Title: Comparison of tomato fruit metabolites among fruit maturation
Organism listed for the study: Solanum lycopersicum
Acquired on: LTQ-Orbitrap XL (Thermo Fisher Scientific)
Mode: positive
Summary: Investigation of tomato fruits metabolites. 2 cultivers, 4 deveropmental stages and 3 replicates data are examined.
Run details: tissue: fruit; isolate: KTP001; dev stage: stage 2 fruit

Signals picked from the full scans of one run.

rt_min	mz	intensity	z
54.38	360.362	5.0e4	1
54.42	319.284	1.7e5	1
54.42	424.363	1.6e5	1
54.42	336.311	8.0e4	1
54.42	327.084	3.5e4	-
54.45	380.337	9.7e4	1
54.45	578.159	3.8e4	-
54.45	327.089	3.5e4	-
54.48	363.310	1.6e5	1
54.51	282.021	6.2e4	-
54.51	199.186	5.5e4	-
54.51	577.832	3.3e4	-
54.55	327.103	5.7e4	-
54.58	199.181	8.1e4	-
54.58	275.258	6.2e4	-
54.61	199.184	6.3e4	-
54.61	577.758	3.6e4	-
54.64	242.248	6.4e4	-
54.64	327.095	5.4e4	-
54.67	145.050	1.8e5	-
54.67	578.039	4.8e4	-
54.74	327.088	4.0e4	-
54.77	327.084	5.2e4	-
54.77	578.022	3.8e4	-
54.80	578.187	4.0e4	-
54.80	578.098	3.3e4	-
54.84	235.176	6.1e4	-
54.87	199.190	6.2e4	-
54.90	327.271	3.9e4	-
54.97	577.846	3.1e4	-
55.00	235.184	9.4e4	-
55.00	378.043	3.5e4	-
55.03	577.896	3.9e4	-
55.10	254.102	5.0e4	-
55.16	327.090	5.2e4	-
55.19	235.175	6.3e4	-
55.19	339.289	3.6e4	-
55.26	254.248	1.4e5	1
55.29	195.088	1.7e5	-
55.29	327.094	4.4e4	-
